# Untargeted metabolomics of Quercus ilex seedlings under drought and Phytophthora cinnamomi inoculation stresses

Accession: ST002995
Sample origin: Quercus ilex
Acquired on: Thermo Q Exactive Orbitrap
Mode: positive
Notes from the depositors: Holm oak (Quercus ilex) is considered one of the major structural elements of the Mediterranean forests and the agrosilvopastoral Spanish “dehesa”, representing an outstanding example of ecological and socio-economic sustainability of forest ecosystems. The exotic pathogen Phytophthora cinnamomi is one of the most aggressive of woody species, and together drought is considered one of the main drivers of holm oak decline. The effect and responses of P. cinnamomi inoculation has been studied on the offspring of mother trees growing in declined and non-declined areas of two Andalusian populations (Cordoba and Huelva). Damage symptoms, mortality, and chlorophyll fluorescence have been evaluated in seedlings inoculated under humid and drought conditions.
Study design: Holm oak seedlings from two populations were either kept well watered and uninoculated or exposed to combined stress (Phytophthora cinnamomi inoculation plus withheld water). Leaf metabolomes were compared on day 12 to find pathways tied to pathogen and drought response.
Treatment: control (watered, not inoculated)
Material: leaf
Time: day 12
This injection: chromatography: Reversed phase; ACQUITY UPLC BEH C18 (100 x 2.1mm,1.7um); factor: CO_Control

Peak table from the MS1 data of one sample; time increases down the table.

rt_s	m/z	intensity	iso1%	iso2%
414	239.200	3.3e6	18	-
414	433.206	9.0e6	22	4
414	450.233	5.9e6	21	-
414	543.240	4.6e6	30	-
414	149.096	4.1e6	10	-
414	236.080	3.3e6	26	-
414	129.054	2.3e6	-	-
415	521.162	2.9e6	25	-
415	231.135	2.3e6	14	-
415	545.198	1.6e6	31	-
415	267.156	1.6e6	-	-
415	226.180	1.9e6	-	-
416	383.167	1.7e6	21	-
416	441.245	1.5e6	22	-
417	351.141	7.9e6	19	-
417	255.090	2.8e6	-	-
417	543.219	1.5e6	31	-
417	297.203	1.8e6	-	-
417	225.184	4.3e6	14	-
417	137.096	3.7e6	11	-
417	149.132	3.5e6	13	-
418	109.101	4.8e6	8	-
418	139.111	2.5e6	-	-
418	295.121	1.6e6	-	-
418	551.209	1.0e7	30	5
418	516.243	2.8e6	25	-
418	441.209	2.4e6	26	-
418	678.311	2.3e6	39	-
418	119.085	2.2e6	-	-
418	397.219	1.7e6	22	-
419	251.161	1.3e7	15	-
419	175.148	7.8e6	13	-
419	233.151	7.5e6	16	-
419	683.266	6.2e6	39	10
419	661.284	4.3e6	42	10
419	246.206	2.1e6	-	-
419	350.119	1.7e6	36	-
419	243.088	4.4e6	21	-
419	481.204	2.2e6	29	-
419	833.298	1.5e6	48	-
419	129.054	2.1e6	-	-
419	464.248	1.8e6	25	-
419	513.193	7.5e6	26	-
419	508.238	2.8e6	28	-
420	312.152	4.9e6	12	-
420	1040.744	5.2e6	62	21
420	189.127	1.8e6	16	-
420	528.858	2.6e6	63	-
420	489.209	1.6e6	28	-
421	567.240	2.5e6	26	-
421	501.231	2.2e6	26	-
421	639.240	2.0e6	37	-
421	515.245	1.6e6	-	-
421	617.258	1.6e6	40	-
421	271.139	1.6e6	-	-
422	255.090	1.1e7	11	-
422	233.151	7.7e6	13	-
422	287.116	6.9e6	13	-
422	171.138	6.0e6	12	-
422	425.220	1.9e6	-	-
422	270.054	1.7e6	-	-
422	273.063	1.7e6	-	-
422	93.070	1.7e6	-	-
422	477.232	3.3e6	25	-
422	455.224	3.3e6	24	-
422	579.219	2.5e6	33	-
422	539.227	2.3e6	32	-
422	641.256	2.0e6	38	-
422	553.225	1.9e6	30	-
423	499.214	1.1e7	25	-
423	231.135	9.9e6	13	-
423	523.214	2.5e6	29	-
423	557.237	1.8e6	36	-
423	483.219	2.3e6	25	-
423	329.159	1.9e6	-	-
423	549.230	1.8e6	36	-
424	237.146	5.5e6	13	-
424	215.164	3.7e6	14	-
424	533.188	1.9e6	26	-
424	631.201	1.8e6	38	-
424	137.132	6.1e6	11	-
424	539.282	5.0e6	29	-
424	317.195	2.8e6	17	-
424	345.299	1.5e6	17	-
424	291.268	1.5e6	24	-
424	363.310	5.8e6	23	-
424	244.096	2.3e6	22	-
424	579.313	1.9e6	29	-
425	177.163	1.1e7	12	-
425	139.111	7.2e6	10	-
425	235.166	6.9e6	-	-
425	297.137	1.9e6	-	-
425	125.096	1.5e6	-	-
425	543.240	4.0e6	27	13
425	129.054	2.1e6	-	-
425	546.332	1.9e6	-	-
426	191.143	8.8e6	16	-
426	527.245	3.5e6	29	-
426	401.287	9.0e6	22	3
426	423.234	4.3e6	22	-
426	393.188	4.0e6	20	-
426	221.190	3.8e6	18	-
426	179.179	1.9e6	-	-
426	413.214	1.9e6	23	-
426	203.179	5.1e6	18	-
426	351.141	2.3e6	19	-
427	133.101	2.9e6	12	-
427	191.104	6.6e6	10	-
428	214.089	2.3e6	11	-
428	327.158	2.1e6	27	-
429	649.282	8.3e6	35	8
429	151.111	5.4e6	12	-
429	644.327	2.5e6	27	-
429	318.122	1.5e6	-	-
429	947.408	1.0e7	48	15
429	123.117	8.2e6	11	-
429	614.316	6.7e6	30	8
429	433.206	6.0e6	22	-
429	482.190	5.4e6	49	-
429	539.227	4.7e6	34	-
429	415.195	4.6e6	20	-
429	516.128	3.9e6	26	-
429	283.153	3.2e6	18	-
429	291.038	3.1e6	-	-
429	397.185	2.9e6	24	-
429	501.172	2.6e6	23	-
429	129.054	2.3e6	-	-
429	942.452	2.2e6	58	20
429	508.274	2.2e6	26	-
429	533.202	1.6e6	33	-
429	145.049	4.7e6	-	-
429	597.289	3.4e6	33	-
429	133.049	2.1e6	-	-
429	163.060	2.1e6	-	-
430	295.102	5.8e6	13	-
430	259.081	2.8e6	-	-
430	85.028	2.6e6	-	-
430	547.169	2.3e6	24	-
430	345.299	2.2e6	24	-
430	363.310	6.2e6	27	-
430	325.273	3.4e6	20	-
431	395.203	2.5e6	20	-
432	531.174	1.6e6	24	-
432	464.248	1.3e7	24	-
432	243.088	9.1e6	24	-
432	149.096	4.9e6	11	-
432	429.211	2.1e6	21	-
432	621.287	1.5e6	39	-
432	252.093	1.5e6	-	-
433	175.148	2.8e6	15	-
433	529.261	4.8e6	28	-
433	327.158	4.8e6	23	-
433	529.204	1.9e6	30	-
433	545.329	7.5e6	29	-
433	559.272	3.1e6	26	-
433	513.230	2.3e6	25	-
433	559.250	2.1e6	32	16
433	147.044	1.8e6	-	-
434	543.240	4.4e6	-	-
434	137.132	1.4e7	12	-
434	295.102	1.0e7	12	-
434	481.246	4.6e6	19	-
434	115.039	3.4e6	-	-
434	97.028	2.4e6	-	-
434	525.362	2.4e6	-	-
434	463.216	1.7e6	27	-
434	468.211	3.8e6	45	-
434	183.138	3.7e6	12	-
434	223.130	3.3e6	13	-
434	475.200	2.7e6	49	-
434	502.148	2.5e6	35	-
434	133.049	2.4e6	-	-
434	283.153	1.5e6	-	-
435	547.344	9.5e6	29	6
435	533.189	7.0e6	28	5
435	537.266	5.9e6	29	-
435	317.195	5.1e6	19	-
435	919.449	5.0e6	53	16
435	449.238	3.4e6	24	-
435	265.104	2.5e6	-	-
435	571.271	2.1e6	27	-
435	933.428	2.0e6	39	16
435	631.329	1.8e6	36	-
435	259.081	1.8e6	-	-
435	81.070	2.6e6	-	-
435	271.153	2.0e6	16	-
435	439.193	1.8e6	24	-
435	165.127	1.6e6	-	-
435	237.184	1.5e6	-	-
435	293.135	8.0e6	15	-
435	343.284	5.7e6	21	-
435	325.273	4.1e6	22	-
435	307.263	3.6e6	21	-
435	253.143	3.5e6	17	-
435	399.271	2.8e6	24	-
435	129.054	2.1e6	-	-
435	361.294	2.1e6	21	-
435	221.153	2.0e6	-	-
435	289.252	1.7e6	26	-
435	235.132	1.5e6	-	-
436	244.096	3.9e6	21	-
436	193.119	3.4e6	-	-
436	147.116	2.5e6	15	-
436	279.156	2.4e6	15	-
436	209.114	1.2e7	11	-
436	109.101	6.0e6	11	-
436	187.132	5.7e6	10	-
436	169.122	4.8e6	11	-
436	345.299	2.4e6	22	-
436	149.132	2.1e6	-	-
436	135.080	1.7e6	-	-
437	221.190	4.3e6	17	-
437	383.242	4.3e6	25	-
437	418.279	1.7e6	23	-
437	267.192	1.6e6	-	-
437	327.289	1.5e6	-	-
437	423.234	8.8e6	22	3
437	575.245	4.0e6	30	-
437	605.256	1.9e6	36	-
437	525.230	1.6e6	31	-
437	553.261	1.5e6	31	-
437	389.180	1.4e6	-	-
438	123.044	6.9e6	7	-
438	543.240	6.1e6	24	-
438	224.128	2.6e6	11	-
438	441.245	2.2e6	23	-
439	239.200	2.3e6	17	-
439	279.193	1.7e6	17	-
439	345.169	1.8e6	22	-
439	362.195	1.6e6	21	-
439	367.151	7.8e6	21	4
439	327.158	3.8e6	21	-
439	265.104	1.9e6	14	-
440	499.214	4.7e6	24	-
440	644.950	1.6e6	69	-
442	525.230	2.6e6	24	-
443	395.203	3.7e6	20	-
443	249.109	1.7e6	15	-
443	515.224	2.8e6	32	-
443	637.154	3.0e6	37	-
443	343.284	2.9e6	23	-
443	659.136	2.6e6	34	-
443	545.235	2.6e6	27	-
443	477.245	2.0e6	23	-
444	219.174	3.9e6	17	-
444	277.177	2.5e6	18	-
444	457.204	1.5e6	22	-
444	237.184	2.0e6	15	-
444	129.054	2.0e6	-	-
445	439.229	7.2e6	23	-
445	577.224	6.7e6	29	6
445	193.158	2.6e6	-	-
445	211.169	2.1e6	-	-
445	175.148	1.6e6	-	-
445	251.161	5.1e6	13	-
445	213.146	3.9e6	12	-
445	525.362	3.0e6	29	-
445	579.313	2.5e6	31	-
445	547.344	9.9e6	30	6
445	279.193	4.9e6	15	-
445	231.135	3.7e6	17	-
445	191.143	2.6e6	15	-
445	257.211	2.1e6	14	-
447	291.120	1.6e6	16	-
447	485.235	1.5e6	25	-
448	121.101	1.2e7	9	-
448	423.234	7.4e6	22	-
448	123.117	6.7e6	10	-
448	238.177	5.7e6	14	-
448	216.195	4.8e6	12	-
448	137.132	3.3e6	12	-
448	439.193	3.3e6	25	-
448	107.085	3.1e6	10	-
448	139.111	2.0e6	-	-
448	418.279	1.9e6	26	-
448	701.492	3.0e6	84	-
448	441.209	1.9e6	22	-
449	353.156	1.2e7	17	3
449	487.214	5.9e6	23	-
449	231.099	5.0e6	14	-
449	441.245	2.7e6	26	-
450	547.214	8.0e6	28	6
450	494.235	2.5e6	24	-
451	439.229	8.0e6	23	-
451	341.266	3.0e6	21	-
451	301.273	1.8e6	24	-
451	255.195	1.8e6	18	-
451	541.224	1.6e6	24	-
452	509.344	2.1e6	32	-
453	177.054	7.8e6	11	-
453	149.023	6.1e6	8	-
453	223.096	5.7e6	13	-
453	163.039	1.7e6	-	-
453	531.277	3.0e6	25	-
453	381.260	1.7e6	22	-
454	127.111	1.6e6	-	-
454	307.263	2.6e6	23	-
454	288.216	1.9e6	19	-
454	253.179	3.8e6	16	-
454	235.169	2.8e6	15	-
455	758.034	2.5e6	92	-
455	193.158	1.1e7	14	-
455	233.151	9.3e6	15	-
455	339.177	8.3e6	20	-
455	175.148	2.0e6	16	-
455	211.169	1.8e6	13	-
455	334.222	1.5e6	-	-
456	239.200	3.1e6	16	-
456	423.234	9.5e6	23	3
456	125.986	6.7e6	-	-
456	563.211	2.0e6	29	-
457	585.193	6.2e6	30	7
457	147.117	3.9e6	13	-
457	527.245	2.9e6	26	-
457	580.238	1.6e6	36	-
457	221.114	1.2e7	12	-
457	221.190	8.4e6	17	-
457	199.133	6.5e6	12	-
457	213.148	2.0e6	-	-
457	181.122	8.6e6	12	-
457	439.229	6.0e6	23	-
457	547.214	4.6e6	29	-
458	201.163	3.7e6	16	-
458	421.219	2.7e6	24	-
458	350.119	2.2e6	39	-
458	639.298	1.6e6	36	-
458	683.266	7.0e6	38	9
458	529.261	3.5e6	26	-
458	678.311	2.2e6	36	-
458	661.284	2.1e6	36	-
459	263.163	2.9e6	17	-
459	479.188	1.5e6	25	-
459	177.163	2.5e6	14	-
459	195.174	2.3e6	17	-
459	269.208	1.7e6	13	-
460	515.283	2.0e6	34	-
460	814.576	1.7e6	92	-
460	537.266	9.6e6	29	-
460	345.154	1.7e6	17	15
461	585.287	4.4e6	32	-
461	545.328	3.5e6	31	-
461	249.146	1.8e6	16	-
461	182.023	1.5e6	-	-
461	180.135	6.9e6	10	-
461	183.138	1.5e6	-	-
461	341.266	2.0e6	19	-
462	627.334	1.5e6	30	-
462	277.177	2.9e6	16	-
462	307.263	1.8e6	20	-
463	383.276	1.2e7	22	-
463	223.130	3.1e6	12	-
463	519.183	1.8e6	26	-
464	233.151	2.4e6	14	-
464	125.986	7.3e6	-	-
464	579.219	4.3e6	33	7
464	539.227	1.8e6	31	23
465	639.240	2.7e6	38	-
465	499.214	5.3e6	24	-
466	418.279	2.4e6	22	-
466	423.235	1.3e7	23	3
466	555.277	6.9e6	30	6
466	281.208	2.3e6	16	-
466	147.117	1.5e6	-	-
466	455.224	9.1e6	22	4
467	125.986	7.0e6	-	-
467	327.289	3.9e6	23	-
467	309.278	2.2e6	26	-
467	441.245	2.0e6	24	-
467	363.310	6.6e6	21	-
467	291.268	4.1e6	22	-
467	345.299	2.7e6	23	-
467	325.273	1.8e6	27	-
468	545.329	4.5e6	28	-
468	505.203	3.2e6	26	-
468	543.219	2.9e6	30	-
468	341.174	2.3e6	22	-
468	283.081	2.8e6	15	-
468	453.211	1.6e6	22	-
471	231.135	4.1e6	14	-
471	209.153	2.9e6	14	-
471	227.104	2.3e6	16	-
471	251.125	1.9e6	12	-
472	579.219	5.5e6	35	7
472	235.166	2.8e6	-	-
472	539.227	2.6e6	30	-
472	249.146	2.0e6	14	-
472	195.174	1.5e6	14	-
472	529.334	4.7e6	30	5
472	227.164	1.8e6	14	-
473	226.180	9.5e6	14	-
473	455.224	1.9e6	24	-
473	229.179	5.2e6	13	-
473	251.161	5.1e6	14	-
473	351.213	3.6e6	18	-
474	579.313	6.2e6	31	7
475	359.075	1.1e7	19	3
475	381.057	1.0e7	18	3
475	315.193	2.9e6	20	-
475	555.277	3.7e6	-	-
477	228.195	1.0e7	13	-
